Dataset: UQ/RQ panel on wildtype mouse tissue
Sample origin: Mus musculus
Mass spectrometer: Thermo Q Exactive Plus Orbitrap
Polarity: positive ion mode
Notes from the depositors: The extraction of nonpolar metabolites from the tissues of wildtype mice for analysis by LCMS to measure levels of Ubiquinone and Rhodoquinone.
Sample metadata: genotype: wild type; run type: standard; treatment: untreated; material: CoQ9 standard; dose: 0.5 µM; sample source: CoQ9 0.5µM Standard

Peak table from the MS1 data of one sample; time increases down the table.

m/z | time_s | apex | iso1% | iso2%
661.502 | 519 | 1.6e4 | - | -
688.532 | 520 | 2.0e4 | - | -
635.461 | 520 | 1.9e4 | - | -
942.720 | 520 | 3.2e4 | - | -
775.574 | 520 | 3.7e4 | - | -
930.666 | 520 | 2.9e4 | - | -
957.705 | 520 | 2.5e4 | - | -
965.732 | 520 | 2.4e4 | 73 | -
809.568 | 520 | 2.3e4 | - | -
645.457 | 520 | 2.3e4 | - | -
731.543 | 520 | 1.9e4 | - | -
703.417 | 520 | 1.9e4 | - | -
774.568 | 520 | 1.8e4 | - | -
651.450 | 520 | 1.8e4 | - | -
838.611 | 520 | 1.8e4 | - | -
791.562 | 520 | 1.7e4 | - | -
826.590 | 520 | 1.7e4 | - | -
962.715 | 520 | 1.7e4 | - | -
956.729 | 520 | 1.6e4 | - | -
744.578 | 520 | 1.6e4 | - | -
837.588 | 521 | 2.7e4 | - | -
629.479 | 521 | 2.7e4 | - | -
619.439 | 521 | 2.6e4 | - | -
672.535 | 521 | 2.2e4 | - | -
851.604 | 521 | 1.9e4 | - | -
821.612 | 521 | 2.2e4 | - | -
810.550 | 521 | 1.9e4 | - | -
817.593 | 521 | 1.8e4 | - | -
874.806 | 521 | 1.8e4 | - | -
761.574 | 521 | 1.8e4 | - | -
899.748 | 521 | 3.4e4 | - | -
963.725 | 521 | 2.4e4 | 60 | -
844.714 | 521 | 1.8e4 | - | -
847.634 | 521 | 1.6e4 | - | -
973.745 | 521 | 1.6e4 | - | -
672.531 | 522 | 1.9e4 | - | -
747.541 | 522 | 1.6e4 | - | -
950.682 | 522 | 3.6e4 | - | -
819.598 | 522 | 3.4e4 | 49 | -
965.718 | 522 | 3.4e4 | - | -
944.715 | 522 | 3.2e4 | - | -
835.584 | 522 | 3.1e4 | - | -
614.808 | 522 | 3.0e4 | - | -
759.566 | 522 | 2.9e4 | - | -
771.607 | 522 | 2.9e4 | 66 | -
827.601 | 522 | 2.9e4 | - | -
864.641 | 522 | 2.9e4 | - | -
946.715 | 522 | 2.8e4 | - | -
809.588 | 522 | 2.8e4 | - | -
693.481 | 522 | 2.8e4 | - | -
677.483 | 522 | 2.7e4 | - | -
703.400 | 522 | 2.6e4 | - | -
825.600 | 522 | 2.6e4 | - | -
861.616 | 522 | 2.5e4 | - | -
833.441 | 522 | 2.5e4 | - | -
731.551 | 522 | 2.5e4 | - | -
769.600 | 522 | 2.5e4 | - | -
802.595 | 522 | 2.4e4 | 81 | -
853.626 | 522 | 2.4e4 | - | -
847.622 | 522 | 2.3e4 | - | -
758.577 | 522 | 2.3e4 | - | -
810.560 | 522 | 2.2e4 | - | -
714.747 | 522 | 2.2e4 | - | -
737.537 | 522 | 2.1e4 | - | -
687.440 | 522 | 2.1e4 | - | -
832.646 | 522 | 2.0e4 | - | -
789.601 | 522 | 1.9e4 | - | -
611.594 | 522 | 1.9e4 | - | -
796.649 | 522 | 1.9e4 | - | -
964.725 | 522 | 1.9e4 | - | -
822.614 | 522 | 1.9e4 | - | -
862.753 | 522 | 1.8e4 | - | -
970.742 | 522 | 1.8e4 | - | -
782.594 | 522 | 1.7e4 | - | -
975.740 | 522 | 1.6e4 | 58 | -
658.513 | 522 | 2.7e4 | - | -
840.685 | 522 | 2.4e4 | - | -
838.614 | 522 | 1.9e4 | - | -
675.494 | 522 | 1.9e4 | - | -
812.615 | 522 | 1.8e4 | - | -
821.609 | 523 | 1.9e4 | - | -
688.528 | 523 | 1.8e4 | - | -
640.584 | 523 | 1.9e4 | - | -
659.527 | 523 | 2.1e4 | - | -
797.566 | 523 | 2.5e4 | - | -
952.723 | 523 | 2.3e4 | - | -
614.491 | 523 | 1.8e4 | - | -
843.722 | 524 | 2.5e4 | - | -
770.611 | 524 | 2.0e4 | - | -
845.603 | 524 | 1.8e4 | - | -
800.572 | 524 | 1.7e4 | - | -
837.591 | 524 | 2.3e4 | - | -
737.541 | 524 | 2.0e4 | - | -
683.435 | 524 | 2.0e4 | - | -
942.716 | 524 | 2.4e4 | - | -
821.622 | 524 | 2.2e4 | - | -
672.535 | 524 | 2.0e4 | - | -
971.731 | 524 | 1.8e4 | - | -
970.725 | 524 | 1.6e4 | - | -
890.788 | 524 | 1.6e4 | - | -
731.563 | 524 | 1.6e4 | - | -
926.695 | 524 | 3.3e4 | - | -
904.678 | 524 | 1.7e4 | - | -
942.724 | 525 | 3.3e4 | - | -
944.725 | 525 | 3.1e4 | - | -
948.682 | 525 | 2.8e4 | - | -
888.772 | 525 | 2.7e4 | - | -
814.624 | 525 | 2.5e4 | - | -
962.727 | 525 | 2.1e4 | - | -
900.673 | 525 | 1.9e4 | - | -
659.529 | 525 | 1.9e4 | - | -
747.546 | 525 | 1.8e4 | - | -
973.732 | 525 | 1.8e4 | - | -
825.579 | 525 | 2.4e4 | - | -
845.612 | 525 | 1.7e4 | - | -
946.730 | 525 | 2.3e4 | - | -
930.666 | 525 | 2.1e4 | - | -
874.803 | 525 | 1.9e4 | - | -
745.530 | 525 | 1.6e4 | - | -
825.591 | 525 | 2.7e4 | - | -
864.643 | 525 | 2.5e4 | - | -
877.744 | 525 | 2.3e4 | - | -
861.603 | 525 | 2.3e4 | - | -
904.673 | 525 | 2.0e4 | - | -
759.575 | 525 | 1.9e4 | - | -
946.714 | 525 | 1.7e4 | - | -
838.622 | 525 | 1.7e4 | - | -
975.741 | 525 | 1.6e4 | - | -
853.617 | 526 | 2.4e4 | - | -
950.691 | 526 | 2.3e4 | - | -
902.703 | 526 | 2.1e4 | - | -
815.639 | 526 | 1.9e4 | - | -
880.754 | 526 | 1.8e4 | - | -
733.541 | 526 | 1.6e4 | - | -
903.647 | 526 | 3.4e4 | - | -
944.718 | 526 | 2.8e4 | - | -
795.606 | 526 | 2.7e4 | - | -
955.718 | 526 | 2.3e4 | 77 | -
645.455 | 526 | 2.3e4 | - | -
769.601 | 526 | 2.2e4 | - | -
781.583 | 526 | 2.0e4 | - | -
878.746 | 526 | 1.9e4 | - | -
971.741 | 526 | 1.7e4 | - | -
817.588 | 526 | 1.6e4 | - | -
853.720 | 526 | 1.6e4 | - | -
800.593 | 526 | 1.6e4 | - | -
648.465 | 526 | 1.7e4 | - | -
675.505 | 526 | 1.6e4 | - | -
877.757 | 526 | 1.8e4 | - | -
814.621 | 527 | 1.9e4 | - | -
693.471 | 527 | 2.1e4 | - | -
614.483 | 527 | 1.6e4 | - | -
928.707 | 527 | 2.8e4 | - | -
901.688 | 527 | 2.4e4 | - | -
660.498 | 527 | 1.8e4 | - | -
659.518 | 527 | 1.6e4 | - | -
753.518 | 527 | 1.6e4 | - | -
815.608 | 527 | 1.7e4 | - | -
957.707 | 527 | 2.5e4 | - | -
902.722 | 527 | 1.8e4 | - | -
845.618 | 527 | 1.8e4 | - | -
823.590 | 527 | 1.8e4 | - | -
737.541 | 528 | 2.2e4 | - | -
930.679 | 528 | 2.8e4 | - | -
946.729 | 528 | 1.9e4 | - | -
861.616 | 528 | 1.9e4 | - | -
675.498 | 528 | 1.6e4 | - | -
888.784 | 528 | 2.8e4 | - | -
638.611 | 528 | 2.2e4 | - | -
902.687 | 528 | 2.2e4 | - | -
851.599 | 528 | 1.8e4 | - | -
776.578 | 528 | 1.8e4 | - | -
812.619 | 528 | 1.7e4 | - | -
901.668 | 528 | 2.2e4 | - | -
789.602 | 528 | 1.8e4 | - | -
959.712 | 528 | 1.9e4 | - | -
947.688 | 529 | 3.7e4 | - | -
621.433 | 529 | 3.2e4 | 33 | -
793.577 | 529 | 2.5e4 | - | -
635.458 | 529 | 2.4e4 | - | -
809.561 | 529 | 2.3e4 | 76 | -
737.527 | 529 | 1.9e4 | - | -
826.597 | 529 | 1.6e4 | - | -
792.591 | 529 | 1.5e4 | - | -
961.713 | 529 | 2.5e4 | - | -
783.601 | 529 | 2.5e4 | 60 | -
638.604 | 529 | 2.5e4 | - | -
825.579 | 529 | 2.4e4 | - | -
774.570 | 529 | 2.4e4 | - | -
930.662 | 529 | 2.4e4 | - | -
815.627 | 529 | 2.3e4 | - | -
723.505 | 529 | 2.1e4 | - | -
795.611 | 529 | 2.0e4 | - | -
611.603 | 529 | 1.9e4 | - | -
687.447 | 529 | 1.8e4 | - | -
836.580 | 529 | 1.8e4 | - | -
800.590 | 529 | 1.8e4 | - | -
845.605 | 529 | 1.7e4 | - | -
781.601 | 529 | 1.5e4 | - | -
776.564 | 529 | 1.5e4 | - | -
